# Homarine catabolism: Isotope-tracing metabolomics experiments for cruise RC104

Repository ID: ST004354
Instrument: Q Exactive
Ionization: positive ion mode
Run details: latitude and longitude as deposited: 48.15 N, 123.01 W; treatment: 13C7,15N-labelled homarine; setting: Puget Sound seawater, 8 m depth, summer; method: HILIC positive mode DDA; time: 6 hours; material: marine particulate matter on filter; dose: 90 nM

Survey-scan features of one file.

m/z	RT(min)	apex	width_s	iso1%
436.3421	20.47	7.3e3	12	-
297.9481	20.49	9.1e3	106	-
281.9707	20.49	8.9e3	114	-
396.0931	20.51	1.1e4	23	-
317.0779	20.51	7.6e3	18	-
390.9396	20.51	7.1e3	53	-
117.1389	20.54	9.6e3	40	-
248.9838	20.54	8.0e3	20	-
142.1227	20.56	9.7e3	13	-
254.9194	20.56	8.7e3	137	-
214.9009	20.56	7.5e3	11	-
252.9307	20.56	7.2e3	31	-
213.2828	20.56	7.2e3	32	-
242.9957	20.56	7.1e3	17	-
244.1907	20.56	6.7e3	19	-
155.9486	20.56	6.6e3	23	-
125.0823	20.59	7.1e3	191	-
208.1908	20.59	7.1e3	21	-
222.9171	20.63	8.8e3	218	-
326.8838	20.63	7.9e3	49	-
221.9204	20.63	7.5e3	44	-
274.2739	20.63	7.2e3	21	-
200.9968	20.66	7.6e3	28	-
83.0861	20.66	7.3e3	17	-
167.0128	20.66	6.8e3	27	-
111.1171	20.66	6.8e3	17	-
375.1160	20.68	8.8e3	49	-
227.0181	20.68	8.7e3	52	-
81.5211	20.68	7.6e3	13	-
219.9828	20.70	1.7e4	296	-
112.0875	20.70	7.1e3	20	-
325.9604	20.73	1.3e4	250	-
215.1455	20.73	1.0e4	17	-
88.0888	20.73	8.0e3	7	-
90.1112	20.73	7.6e3	73	-
203.0066	20.73	7.5e3	32	-
181.1627	20.73	7.5e3	17	-
264.9093	20.73	7.3e3	42	-
172.1525	20.75	8.5e3	162	-
249.9807	20.75	7.4e3	70	-
409.8804	20.78	7.7e3	57	-
221.9868	20.78	7.1e3	48	-
236.8936	20.80	1.0e4	44	-
95.0190	20.80	6.6e3	14	-
73.5324	20.85	1.2e4	49	-
122.9700	20.85	1.1e4	38	-
290.2688	20.85	7.6e3	67	-
95.0401	20.87	7.3e3	20	-
273.9396	20.87	7.3e3	60	-
207.0728	20.87	6.9e3	13	-
148.9435	20.87	6.8e3	17	-
153.9578	20.91	8.8e3	174	-
134.0965	20.91	6.6e3	14	-
239.9848	20.94	9.9e3	47	-
280.9113	20.94	8.3e3	178	-
94.5460	20.96	2.9e4	38	-
140.0668	20.99	6.9e3	24	-
434.9294	21.01	6.8e3	32	-
197.1285	21.03	9.6e3	17	-
375.1160	21.03	7.8e3	32	-
232.1135	21.03	7.1e3	33	-
403.9377	21.03	6.6e3	8	-
77.0393	21.06	1.3e4	115	-
146.0811	21.06	7.9e3	59	-
187.9449	21.06	7.0e3	22	-
124.0970	21.06	7.0e3	59	-
268.8933	21.08	1.2e4	143	-
89.0603	21.08	8.0e3	111	-
153.0506	21.10	9.3e3	407	-
233.9715	21.10	9.1e3	106	-
136.9463	21.15	8.5e3	80	-
94.5460	21.17	3.1e4	29	-
179.0637	21.17	6.9e3	59	-
297.9600	21.20	9.3e3	143	-
88.0221	21.20	7.7e3	17	-
248.9838	21.20	7.6e3	43	-
201.9936	21.20	6.6e3	59	-
389.9056	21.22	7.4e3	48	-
241.0188	21.22	6.9e3	31	-
215.1456	21.24	1.0e4	15	-
122.9699	21.24	9.6e3	9	-
333.9307	21.24	7.2e3	11	-
96.0241	21.24	6.8e3	36	-
198.0100	21.26	1.7e4	6	-
145.1084	21.26	1.2e4	67	-
120.0327	21.26	7.9e3	15	-
128.0708	21.26	7.2e3	43	-
214.0694	21.29	1.5e4	15	-
288.9242	21.29	8.0e3	18	-
211.1078	21.29	7.4e3	18	-
123.0319	21.31	9.1e3	20	-
74.0931	21.31	8.5e3	18	-
345.9417	21.31	7.5e3	39	-
142.0480	21.31	6.8e3	33	-
184.0568	21.33	8.6e3	286	-
229.1991	21.33	7.8e3	42	-
178.1227	21.33	7.6e3	63	-
221.9204	21.33	7.2e3	33	-
172.1161	21.33	6.7e3	35	-
181.9389	21.36	1.3e4	25	-
95.0400	21.36	7.2e3	14	-
101.1077	21.36	6.8e3	105	-
521.3584	21.36	6.8e3	69	-
109.0764	21.38	8.7e3	197	-
110.0604	21.38	8.0e3	22	-
230.0845	21.40	8.6e3	109	-
227.0181	21.45	8.2e3	39	-
151.0965	21.45	7.7e3	97	-
99.1002	21.45	7.1e3	15	-
255.9416	21.45	7.0e3	50	-
226.0214	21.47	6.9e3	73	-
324.2168	21.49	9.4e3	204	-
223.0502	21.49	6.7e3	43	-
412.9472	21.49	6.6e3	18	-
167.0128	21.52	8.6e3	25	-
229.0722	21.52	7.0e3	11	-
88.0892	21.57	1.1e4	39	-
211.1078	21.57	9.8e3	52	-
252.9308	21.57	7.5e3	33	-
222.9654	21.57	6.8e3	28	-
260.0012	21.59	7.2e3	13	-
200.0422	21.59	6.8e3	86	-
181.1627	21.59	6.7e3	52	-
150.0268	21.61	8.5e3	8	-
156.9906	21.64	3.3e4	5	-
94.5471	21.64	1.8e4	11	-
244.0237	21.64	1.1e4	10	-
137.9803	21.64	1.1e4	28	-
224.9790	21.64	8.6e3	14	-
139.0284	21.64	8.2e3	36	-
218.9747	21.64	7.6e3	13	-
184.0373	21.64	7.2e3	21	-
252.1440	21.64	6.8e3	21	-
165.0640	21.66	1.5e4	121	-
149.0598	21.66	8.8e3	77	-
142.9963	21.66	8.3e3	47	-
264.9337	21.66	7.6e3	36	-
157.1336	21.66	7.1e3	17	-
146.0368	21.73	7.1e3	36	-
434.9295	21.73	7.1e3	10	-
75.0941	21.75	8.9e3	94	-
177.0546	21.78	1.7e4	334	-
198.0118	21.78	7.7e3	22	-
168.9460	21.78	7.2e3	15	-
453.8443	21.78	6.7e3	11	-
156.9827	21.80	1.7e4	59	-
123.0489	21.80	1.6e4	49	-
74.1010	21.80	1.0e4	47	-
327.9177	21.80	8.6e3	84	-
389.9052	21.80	8.2e3	8	-
95.0189	21.80	7.8e3	35	-
239.9761	21.82	7.1e3	24	-
139.0281	21.84	7.1e3	11	-
409.8803	21.84	7.0e3	32	-
238.9881	21.87	8.2e3	62	-
263.9437	21.87	6.8e3	24	-
94.5471	21.89	1.8e4	14	-
88.0892	21.94	7.6e3	20	-
412.9474	21.94	7.3e3	7	-
97.9856	21.94	7.2e3	15	-
214.9009	21.94	6.7e3	15	-
252.1441	21.94	6.6e3	10	-
258.9287	21.96	9.1e3	35	-
450.9069	21.96	7.4e3	53	-
375.1160	21.96	7.0e3	31	-
125.0823	21.98	9.0e3	67	-
149.1173	21.98	7.0e3	44	-
165.0639	22.01	1.2e4	18	-
223.0502	22.03	7.1e3	24	-
129.1023	22.06	7.8e3	42	-
264.9093	22.06	6.8e3	42	-
179.0637	22.06	6.6e3	22	-
172.1161	22.06	6.6e3	8	-
101.0350	22.08	8.8e3	189	-
152.1281	22.10	8.5e3	14	-
102.0666	22.12	6.9e3	114	-
73.0784	22.15	7.7e3	55	-
136.9462	22.17	8.3e3	73	-
222.1124	22.22	8.6e3	18	-
77.0393	22.24	1.3e4	70	-
326.8837	22.24	8.2e3	22	-
234.1852	22.24	8.1e3	38	-
156.9826	22.27	1.5e4	20	-
165.0639	22.27	1.2e4	20	-
228.1958	22.29	5.6e4	625	18
156.9906	22.29	5.2e4	6	-
273.2535	22.29	3.0e4	22	-
91.0547	22.29	1.4e4	184	-
392.2875	22.29	1.3e4	17	-
202.9180	22.29	1.2e4	364	-
256.2633	22.29	1.1e4	39	-
109.1015	22.29	9.9e3	151	-
243.2067	22.29	9.2e3	50	-
244.1907	22.29	7.8e3	79	-
224.9790	22.29	7.2e3	24	-
390.9395	22.31	9.6e3	92	-
158.1540	22.31	9.0e3	51	-
375.1160	22.31	7.6e3	18	-
150.0267	22.34	7.5e3	69	-
218.9488	22.36	1.1e4	139	-
157.1336	22.36	8.6e3	14	-
288.9242	22.36	8.0e3	50	-
128.1071	22.38	7.4e3	28	-
151.1118	22.38	7.1e3	19	-
144.9274	22.40	2.3e4	305	-
174.1237	22.40	8.4e3	23	-
94.5462	22.43	2.8e4	28	-
284.9270	22.43	6.7e3	19	-
180.9640	22.45	8.5e3	97	-
226.1801	22.45	8.2e3	90	-
99.0921	22.45	8.0e3	83	-
234.1852	22.45	7.7e3	19	-
163.0753	22.45	7.6e3	67	-
184.0374	22.45	6.8e3	50	-
254.9656	22.47	7.3e3	81	-
122.9700	22.50	1.3e4	87	-
436.3421	22.50	9.4e3	18	-
140.0669	22.50	9.3e3	15	-
156.9907	22.52	2.2e4	11	-
252.9308	22.52	7.5e3	63	-
236.9532	22.52	7.1e3	46	-
101.1078	22.52	6.9e3	15	-
158.9861	22.52	6.8e3	12	-
140.1263	22.52	6.7e3	16	-
94.5466	22.54	2.7e4	30	-
109.1015	22.54	7.7e3	33	-
188.9416	22.56	9.2e3	50	-
142.1227	22.56	9.0e3	91	-
152.1281	22.56	7.6e3	12	-
276.8860	22.56	6.6e3	29	-
218.8954	22.59	1.1e4	76	-
252.1441	22.59	7.1e3	25	-
345.9417	22.59	6.9e3	7	-
194.0846	22.61	5.6e4	83	-
215.9736	22.63	4.4e4	388	-
134.0125	22.63	7.4e3	10	-
311.9661	22.65	6.8e3	34	-
227.0181	22.65	6.7e3	29	-
221.0168	22.68	1.2e4	44	-
275.9402	22.68	1.1e4	40	-
97.0652	22.70	6.8e3	8	-
73.0848	22.75	6.9e4	832	-
144.0429	22.75	2.4e4	307	-
119.0359	22.77	7.4e3	15	-
178.9628	22.77	6.8e3	41	-
198.0009	22.79	3.9e4	276	-
375.1161	22.79	7.3e3	19	-
255.9534	22.82	1.7e4	57	-
197.0169	22.84	3.3e4	373	-
271.9310	22.84	8.0e3	23	-
378.9549	22.84	7.9e3	30	-
274.9062	22.84	6.6e3	12	-
116.1266	22.86	2.8e4	783	-
149.0598	22.86	8.6e3	37	-
172.1161	22.86	7.5e3	55	-
258.9287	22.86	6.9e3	16	-
161.0501	22.88	3.7e4	134	-
217.0076	22.88	2.6e4	65	-
187.9448	22.88	6.8e3	9	-
333.9308	22.90	6.7e3	41	-
200.9968	22.90	6.6e3	23	-
263.9607	22.93	2.5e4	69	-
178.9687	22.93	1.3e4	71	-
341.9380	22.93	1.1e4	67	-
512.8950	22.93	1.1e4	33	-
122.9699	22.93	9.2e3	16	-
290.9755	22.93	7.5e3	28	-
76.0400	22.93	7.3e3	16	-
141.1134	22.93	7.0e3	7	-
257.9865	22.95	1.6e4	83	-
389.9056	22.95	6.6e3	27	-
175.9811	22.97	3.1e4	75	-
260.9974	22.97	3.0e4	365	-
249.9807	22.97	9.7e3	73	-
281.9707	22.97	9.3e3	149	-
184.0373	22.97	9.2e3	38	-
180.0028	23.00	2.1e4	216	-
304.9871	23.00	1.8e4	67	-
300.9655	23.02	1.9e4	56	-
210.0584	23.02	1.4e4	121	-
233.1229	23.02	8.7e3	6	-
88.0223	23.02	6.7e3	17	-
142.0055	23.05	1.2e4	36	-
83.5365	23.05	1.1e4	21	-
155.9487	23.05	7.5e3	14	-
94.5459	23.07	3.4e4	21	-
201.0301	23.07	2.9e4	257	-
239.9759	23.07	8.3e3	45	-
207.0729	23.07	8.1e3	49	-
201.9936	23.07	7.8e3	29	-
111.5412	23.07	6.9e3	22	-
238.9420	23.07	6.6e3	33	-
247.9831	23.09	6.6e4	137	-
313.0002	23.09	4.7e4	86	-
199.9961	23.09	4.1e4	292	-
165.0640	23.09	1.7e4	9	-
409.8806	23.09	1.2e4	22	-
73.0785	23.09	8.2e3	9	-
214.9360	23.09	7.8e3	48	-
110.0604	23.09	6.8e3	12	-
274.9980	23.11	3.0e4	93	-
299.9433	23.11	1.2e4	63	-
241.0100	23.11	1.0e4	30	-
140.1263	23.11	8.4e3	20	-
205.9910	23.11	8.0e3	45	-
98.9846	23.11	7.8e3	8	-
425.8580	23.11	7.6e3	14	-
76.0763	23.11	7.1e3	15	-
184.0751	23.11	6.7e3	12	-
245.0199	23.13	2.0e4	19	-
259.0206	23.13	1.6e4	60	-
361.9192	23.13	1.5e4	58	-
221.9867	23.13	7.8e3	24	-
289.9584	23.13	6.9e3	22	-
249.9580	23.13	6.9e3	9	-
203.9934	23.15	4.7e4	75	-
102.1281	23.15	4.6e4	795	-
247.9604	23.15	4.2e4	139	-
328.9778	23.15	4.0e4	64	-
284.9879	23.15	3.8e4	68	-
239.9641	23.15	3.8e4	502	-
182.0315	23.15	3.2e4	493	-
198.0092	23.15	2.9e4	18	-
178.0141	23.15	1.9e4	63	-
77.0393	23.15	1.6e4	44	-
273.9640	23.15	1.3e4	72	-
200.0422	23.15	1.0e4	41	-
203.0066	23.15	1.0e4	72	-
228.2322	23.15	9.9e3	197	-
240.0221	23.15	9.5e3	42	-
201.0013	23.15	8.3e3	23	-
83.0861	23.15	8.1e3	12	-
165.0509	23.15	7.6e3	8	-
112.0878	23.15	6.7e3	16	-
183.0287	23.18	3.2e4	499	-
204.9010	23.18	1.5e4	45	-
256.9874	23.18	1.3e4	52	-
140.0043	23.18	1.3e4	42	-
188.9234	23.18	1.3e4	46	-
201.0390	23.18	1.1e4	50	-
227.0182	23.18	9.7e3	42	-
390.9396	23.18	9.4e3	45	-
412.9475	23.18	9.1e3	23	-
237.9811	23.18	6.8e3	67	-
157.9794	23.20	2.7e4	60	-
314.9976	23.20	1.5e4	61	-
233.9716	23.20	1.4e4	47	-
160.0036	23.20	9.6e3	27	-
122.9697	23.20	9.5e3	12	-
450.9070	23.20	7.9e3	48	-
192.9577	23.20	7.4e3	8	-
199.0414	23.23	4.0e4	66	-
240.9982	23.23	3.9e4	73	-
237.9873	23.23	2.4e4	185	-
344.9553	23.23	2.3e4	58	-
317.9294	23.23	1.1e4	30	-
241.0188	23.23	1.1e4	44	-
392.2875	23.23	9.3e3	52	-
434.9295	23.23	8.5e3	89	-
241.9616	23.23	6.8e3	36	-
225.0206	23.25	2.6e4	79	27
145.9343	23.25	2.2e4	69	-
239.0213	23.25	1.8e4	53	-
140.0669	23.25	1.4e4	69	-
273.9396	23.25	9.7e3	105	-
248.9839	23.25	9.0e3	62	-
255.9416	23.25	8.0e3	46	-
119.9950	23.25	7.4e3	23	-
231.9829	23.27	5.7e4	493	-
142.0054	23.27	1.1e4	12	-
158.1540	23.27	7.2e3	10	-
249.9491	23.27	7.0e3	41	-
101.9846	23.29	4.2e4	113	-
94.5462	23.29	4.1e4	25	-
236.0740	23.29	3.3e4	20	-
206.9340	23.29	2.4e4	41	-
114.9556	23.29	1.8e4	29	-
267.9763	23.29	1.7e4	56	-
184.0568	23.29	1.4e4	57	-
143.0551	23.29	1.3e4	67	-
233.1209	23.29	1.1e4	22	-
148.1121	23.29	9.8e3	23	-
271.9310	23.29	8.7e3	16	-
236.9533	23.29	8.0e3	27	-
208.1909	23.29	7.8e3	44	-
173.9925	23.31	4.5e4	60	-
261.1432	23.31	3.7e4	64	-
216.0937	23.31	3.3e4	14	-
334.0895	23.31	3.1e4	46	-
158.0149	23.31	2.7e4	53	-
124.0377	23.31	2.7e4	75	-
104.9082	23.31	2.5e4	82	-
77.0393	23.31	2.4e4	15	-
125.0711	23.31	2.0e4	200	-
406.9172	23.31	1.7e4	15	-
232.9837	23.31	1.7e4	45	-
345.9418	23.31	1.2e4	39	-
239.9848	23.31	1.2e4	52	-
375.1161	23.31	9.9e3	20	-
365.8906	23.31	8.6e3	27	-
